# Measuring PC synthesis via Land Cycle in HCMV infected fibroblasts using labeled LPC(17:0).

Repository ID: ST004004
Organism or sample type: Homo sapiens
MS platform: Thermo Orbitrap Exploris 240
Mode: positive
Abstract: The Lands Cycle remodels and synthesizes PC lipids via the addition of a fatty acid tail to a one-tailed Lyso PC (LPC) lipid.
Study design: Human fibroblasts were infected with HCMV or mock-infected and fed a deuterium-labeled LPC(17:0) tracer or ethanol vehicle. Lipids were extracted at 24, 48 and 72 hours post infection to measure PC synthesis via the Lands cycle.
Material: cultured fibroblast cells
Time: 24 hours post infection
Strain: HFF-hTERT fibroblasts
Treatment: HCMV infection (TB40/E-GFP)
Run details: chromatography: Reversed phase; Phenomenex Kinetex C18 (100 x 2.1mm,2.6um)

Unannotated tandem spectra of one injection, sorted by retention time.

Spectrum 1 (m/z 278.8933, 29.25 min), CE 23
68.0641:990
132.0299:851
135.9431:1000
200.0320:832
207.9358:808
212.0962:875
260.9920:849

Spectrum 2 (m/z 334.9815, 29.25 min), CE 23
50.9114:441
106.8845:485
159.1860:478
194.7989:463
202.0888:1000
205.0227:660

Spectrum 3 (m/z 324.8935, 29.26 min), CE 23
80.9294:1000
85.0982:968
150.9057:919
250.8464:911
255.1472:965

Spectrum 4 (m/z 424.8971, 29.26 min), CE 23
54.9959:844
118.9880:1000
188.1372:934
202.0258:879

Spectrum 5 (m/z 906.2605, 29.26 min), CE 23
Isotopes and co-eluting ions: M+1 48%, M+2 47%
107.9671:607
117.9223:493
239.0953:592
262.8217:452
355.0689:787
429.0899:1000
708.1678:513
903.7294:482

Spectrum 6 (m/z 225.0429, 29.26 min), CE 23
62.0556:302
70.0323:255
172.9952:278
217.0216:325
225.0432:1000

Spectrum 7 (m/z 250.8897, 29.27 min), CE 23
100.0297:857
135.0802:1000
155.9970:778

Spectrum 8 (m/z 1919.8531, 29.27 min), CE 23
182.8093:950
330.6179:913
456.4051:1000
537.7988:864
718.1758:886
951.4068:858
1108.3334:938
1136.1637:969

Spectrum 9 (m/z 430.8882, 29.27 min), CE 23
70.0374:532
109.9065:504
119.0964:579
233.0538:893
272.6992:560
278.2133:560
343.0152:894
360.0280:804
361.0261:1000

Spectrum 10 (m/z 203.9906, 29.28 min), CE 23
50.9640:100
54.0540:115
77.9465:100
78.0280:114
88.9783:140
93.0184:110
115.1203:100
115.8951:102
119.9110:113
138.8372:116
200.1763:98
203.9903:1000

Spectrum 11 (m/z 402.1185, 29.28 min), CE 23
74.0149:563
104.0045:634
114.0101:696
204.0267:1000
230.9441:676
254.0001:628

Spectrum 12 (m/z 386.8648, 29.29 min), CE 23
65.9701:620
78.9402:575
89.8698:545
127.0950:545
202.0890:1000

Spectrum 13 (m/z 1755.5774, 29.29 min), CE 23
202.0889:1000
217.7377:565
258.0800:819
296.9052:571
316.6120:669
448.5098:713
507.4368:575
559.8911:590
715.3229:671
996.1110:603
1273.8671:609
1329.8234:641

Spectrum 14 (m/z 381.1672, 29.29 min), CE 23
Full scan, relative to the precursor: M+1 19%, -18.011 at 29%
105.9454:74
178.9521:67
231.9695:75
330.8711:80
381.1671:1000

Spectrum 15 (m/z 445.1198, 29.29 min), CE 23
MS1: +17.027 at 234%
71.0073:699
147.0845:594
187.2337:639
206.9325:698
223.7390:644
309.0372:553
359.0289:1000
366.6941:579
423.1885:572

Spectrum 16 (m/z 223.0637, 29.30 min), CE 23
53.9065:120
70.9972:125
123.1423:135
207.0326:156
215.8194:136
223.0633:1000

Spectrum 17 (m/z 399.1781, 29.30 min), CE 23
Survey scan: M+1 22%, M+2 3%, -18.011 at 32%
122.1495:35
145.9157:25
211.9127:24
303.2396:24
313.9318:24
377.6643:29
399.1776:1000

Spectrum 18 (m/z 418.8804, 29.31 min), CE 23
53.9204:197
114.1042:206
203.0850:1000
224.1686:190
282.9056:265
398.9008:218

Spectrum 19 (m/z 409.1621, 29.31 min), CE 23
87.9379:237
97.9509:255
240.1077:251
260.0855:233
318.7919:272
377.6718:235
409.1631:1000

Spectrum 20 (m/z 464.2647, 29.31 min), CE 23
57.9140:923
58.9834:922
106.1413:855
393.9394:1000
415.2322:899

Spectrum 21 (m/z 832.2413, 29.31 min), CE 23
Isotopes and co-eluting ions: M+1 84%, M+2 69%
99.0729:88
107.9669:93
121.1314:88
131.0633:101
212.0052:79
221.0847:131
239.0954:183
281.0522:101
299.0625:291
355.0700:1000
415.0370:227
429.0888:130
544.3176:89
555.4866:98

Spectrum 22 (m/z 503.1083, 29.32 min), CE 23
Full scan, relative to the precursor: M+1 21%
76.9132:275
149.0450:308
281.0513:296
299.0617:1000
338.1621:256
415.0359:560
441.5182:218

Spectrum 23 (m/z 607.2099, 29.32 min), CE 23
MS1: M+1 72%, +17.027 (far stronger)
88.4135:709
88.4633:821
95.6228:958
180.1456:871
202.4366:1000
429.4352:853
455.6656:924

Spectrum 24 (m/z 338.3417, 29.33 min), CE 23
54.5354:468
75.9405:390
81.8604:386
92.4777:425
96.5396:423
102.7423:381
129.5922:369
166.3248:413
291.3874:389
338.3432:1000

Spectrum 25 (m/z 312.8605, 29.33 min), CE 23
50.9975:150
90.1186:170
126.9577:155
135.1676:169
182.9021:1000
299.0612:225
312.8613:486

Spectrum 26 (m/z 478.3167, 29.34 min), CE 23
52.5298:823
59.4899:873
103.4138:1000
117.4711:847
142.7411:841

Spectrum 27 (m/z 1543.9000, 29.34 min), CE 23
157.6151:689
171.5454:700
174.7392:640
267.1310:638
314.8918:673
345.5634:1000
578.2663:726
719.8391:789
987.3216:669
1230.3314:694
1376.1605:877

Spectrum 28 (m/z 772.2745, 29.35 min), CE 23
80.9480:1000
160.1788:832
161.8596:974
506.3139:804

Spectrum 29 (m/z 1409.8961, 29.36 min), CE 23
198.0526:828
244.0543:884
301.8976:850
325.9538:817
429.3134:846
498.9610:844
518.5977:882
617.0513:866
628.8444:926
837.6381:918
1013.6942:886
1396.4401:1000

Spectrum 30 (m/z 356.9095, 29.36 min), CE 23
50.3885:898
53.6447:867
68.3416:773
74.3565:1000
118.7071:830
131.9259:837
140.5213:881
167.4585:807
245.2947:881

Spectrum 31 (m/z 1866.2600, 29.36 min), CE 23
206.7404:821
431.3807:774
439.6454:820
469.3713:751
696.0532:1000
1557.0361:891
1769.5359:904

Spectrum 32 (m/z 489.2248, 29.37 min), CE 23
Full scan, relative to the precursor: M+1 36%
60.0847:51
223.8997:56
236.2353:50
312.0063:53
336.0607:70
409.9848:58
418.9971:76
460.4232:49
461.9135:63
489.2238:1000

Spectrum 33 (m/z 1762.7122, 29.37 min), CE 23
157.7176:844
175.6232:828
177.8547:864
263.6981:876
292.7195:909
377.9764:879
416.9294:869
461.5908:1000
528.7764:974
1332.8298:965

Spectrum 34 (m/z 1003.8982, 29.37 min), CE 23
164.8081:775
186.1071:818
261.0129:989
344.3398:872
356.1030:783
437.8409:844
446.0866:780
882.1142:1000

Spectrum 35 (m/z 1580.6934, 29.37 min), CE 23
164.9052:579
187.6099:510
202.0887:1000
295.9853:571

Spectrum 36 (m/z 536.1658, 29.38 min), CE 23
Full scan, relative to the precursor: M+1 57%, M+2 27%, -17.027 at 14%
67.9915:278
118.0075:237
281.0508:365
299.0625:1000
307.7915:236
415.0376:745
489.5359:270
503.1081:349

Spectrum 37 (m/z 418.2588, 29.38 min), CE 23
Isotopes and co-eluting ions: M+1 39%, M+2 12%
51.9121:875
56.0638:972
57.0840:862
90.0649:790
99.8868:834
127.8514:861
158.9859:863
192.2247:1000
367.9212:885
373.3479:887

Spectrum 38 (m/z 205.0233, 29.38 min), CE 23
53.0738:89
88.9781:160
116.1512:96
172.9875:94
205.0233:1000

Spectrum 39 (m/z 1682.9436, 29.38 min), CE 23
166.4908:892
184.0498:854
218.9398:902
221.4239:823
223.7702:901
301.6075:880
313.2484:842
349.7084:937
418.5089:820
427.0472:940
550.0446:931
584.4865:980
931.6119:999
988.9771:1000
1145.5730:863

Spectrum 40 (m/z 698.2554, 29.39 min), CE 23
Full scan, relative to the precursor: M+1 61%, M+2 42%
80.0556:599
98.0063:622
186.1133:638
221.0845:943
232.1073:518
239.0951:876
295.1026:1000
297.0424:627
369.1212:934
387.9285:610
392.1721:636
414.1690:629
560.4167:634
593.8586:676
680.9200:642

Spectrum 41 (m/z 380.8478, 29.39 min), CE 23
56.0867:985
184.8212:942
312.8599:1000
317.2681:937

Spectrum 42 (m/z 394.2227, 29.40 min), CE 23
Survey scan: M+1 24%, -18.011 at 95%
56.0832:493
66.9311:514
77.9838:530
88.9782:723
120.0619:591
134.1003:595
202.0889:1000

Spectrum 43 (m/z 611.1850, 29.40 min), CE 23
114.9971:360
202.0658:486
235.2775:346
257.9761:323
356.0721:496
357.0686:1000
358.0699:919
362.3240:335

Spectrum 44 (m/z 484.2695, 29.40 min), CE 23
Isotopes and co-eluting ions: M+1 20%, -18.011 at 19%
80.2392:780
91.7766:990
92.6178:949
156.6669:800
179.5188:1000
212.0255:789
309.6622:857
395.3407:956

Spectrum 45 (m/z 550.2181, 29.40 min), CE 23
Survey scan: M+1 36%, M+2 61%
65.8766:897
72.0726:819
81.4908:887
82.6112:846
109.4399:1000
194.8210:973
205.6539:890
300.1469:939

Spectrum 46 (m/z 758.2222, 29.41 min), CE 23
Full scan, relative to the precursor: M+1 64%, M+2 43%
149.0451:65
167.0561:118
221.0846:185
225.0424:55
239.0957:209
281.0509:240
295.1018:43
299.0617:1000
299.0819:73
341.0186:111
355.0696:336
359.0281:331
369.1220:51
415.0366:373
429.0884:525
489.0612:53
503.1071:459
758.2216:99

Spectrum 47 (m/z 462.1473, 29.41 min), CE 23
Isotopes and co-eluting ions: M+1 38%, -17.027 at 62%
172.0527:932
187.1740:915
224.8198:1000
355.9027:956

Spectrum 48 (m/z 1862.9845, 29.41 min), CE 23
447.4141:765
1148.1349:857
1306.4023:1000

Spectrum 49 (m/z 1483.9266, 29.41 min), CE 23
157.9202:875
196.9826:904
206.4016:840
229.3137:958
554.7254:1000

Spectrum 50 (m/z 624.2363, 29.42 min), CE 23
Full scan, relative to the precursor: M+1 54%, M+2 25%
105.1401:761
125.8410:812
131.0591:834
342.0272:845
368.8369:1000
544.8597:781

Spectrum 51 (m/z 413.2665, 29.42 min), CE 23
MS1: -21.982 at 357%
61.9314:143
82.9653:120
91.1046:123
116.1224:142
135.0238:136
148.8948:130
160.1844:170
277.7299:158
367.0599:154
413.2661:1000

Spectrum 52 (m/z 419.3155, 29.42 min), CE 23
176.9933:732
199.1779:940
217.1298:694
242.9855:758
268.8935:731
282.9060:1000
285.8376:807
300.0389:736
308.3710:785
363.3248:733
410.0898:655

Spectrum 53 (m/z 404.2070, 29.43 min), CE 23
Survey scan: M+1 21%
50.6015:883
61.2862:851
61.4533:846
80.9249:970
82.1590:853
83.2431:1000
97.4274:990
123.3156:974
311.3428:854

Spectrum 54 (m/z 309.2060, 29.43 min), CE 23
56.9653:1000
81.8948:985
96.0874:915
119.9923:962
147.0869:910
217.0157:966
256.7093:889

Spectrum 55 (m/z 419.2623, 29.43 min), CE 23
53.9744:817
84.0234:863
84.1149:855
85.9957:896
168.0012:898
333.3558:1000

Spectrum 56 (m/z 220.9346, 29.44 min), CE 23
90.9767:1000
165.9881:255
195.0099:279
200.8706:337
202.0658:427
202.2120:274

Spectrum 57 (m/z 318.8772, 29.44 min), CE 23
88.9781:635
101.0695:528
155.2009:560
171.9175:612
202.0658:1000
202.0873:721

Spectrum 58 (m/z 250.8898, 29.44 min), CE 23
117.0910:757
133.9839:710
135.0397:693
135.0801:1000
202.8877:809

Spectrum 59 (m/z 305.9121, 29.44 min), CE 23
53.6945:753
56.4906:899
125.9731:1000
163.4589:885
169.2855:901
176.3958:939
271.2010:847

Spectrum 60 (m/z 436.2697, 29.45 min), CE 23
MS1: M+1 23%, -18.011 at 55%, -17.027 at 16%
55.0563:500
72.0558:508
79.0484:527
123.0723:640
199.9242:620
202.0656:1000
227.7414:510
233.1028:642
288.9131:598

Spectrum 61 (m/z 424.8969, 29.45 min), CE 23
52.0347:471
83.9181:566
107.0139:535
202.0889:1000
205.0411:484
259.3115:538

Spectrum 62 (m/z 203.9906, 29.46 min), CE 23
93.8676:168
93.9995:185
159.0755:189
183.8197:230
202.0657:304
203.9905:1000

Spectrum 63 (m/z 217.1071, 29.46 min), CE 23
50.0514:241
55.0856:202
144.1649:226
155.0701:304
191.0171:240
217.1070:1000

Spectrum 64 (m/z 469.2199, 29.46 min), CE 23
94.9400:275
98.0059:251
148.0251:287
469.2203:1000

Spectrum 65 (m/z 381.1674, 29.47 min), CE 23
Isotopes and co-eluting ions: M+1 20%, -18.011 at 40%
75.9307:62
82.0177:69
92.9147:69
214.1605:69
237.7752:69
289.8881:61
300.9071:60
312.8602:136
381.1674:1000

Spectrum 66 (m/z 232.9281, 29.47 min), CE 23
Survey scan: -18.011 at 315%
59.1531:462
83.5753:456
85.3663:472
88.9781:1000
92.4700:538
93.6078:426
113.7189:423
117.7171:416
127.8689:529

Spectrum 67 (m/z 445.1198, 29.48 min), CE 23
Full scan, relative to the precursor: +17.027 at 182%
60.0814:438
71.0923:501
80.0860:456
123.0343:459
203.0702:480
359.0296:1000

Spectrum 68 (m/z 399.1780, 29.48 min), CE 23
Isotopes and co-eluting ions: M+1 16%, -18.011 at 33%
50.9408:31
67.8935:25
133.0603:28
157.8323:30
187.0492:27
293.7243:25
399.1775:1000

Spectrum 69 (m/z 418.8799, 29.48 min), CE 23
87.0568:784
104.0664:1000
163.9418:826
289.1683:854

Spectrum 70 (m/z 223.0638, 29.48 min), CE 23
56.0672:143
90.0321:144
132.0552:156
164.2004:139
185.0881:167
186.8133:131
207.0317:136
223.0634:1000

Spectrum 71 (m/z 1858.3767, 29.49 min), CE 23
156.8598:837
173.7274:892
195.0598:836
212.3373:840
282.4718:887
315.6955:1000
700.5716:871
900.3367:917
976.0927:859
1496.8665:883

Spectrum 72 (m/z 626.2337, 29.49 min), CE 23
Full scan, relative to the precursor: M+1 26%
146.0756:951
258.7115:875
259.9858:966
296.7334:1000
300.9921:979
371.9473:959

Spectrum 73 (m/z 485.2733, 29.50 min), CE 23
202.0530:893
240.0856:850
327.3080:885
416.2581:1000
425.3126:922
444.8797:831

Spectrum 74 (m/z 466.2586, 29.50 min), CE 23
66.0665:777
98.0773:776
106.1129:950
111.9147:816
175.9158:734
334.3074:780
341.4238:832
424.8151:1000
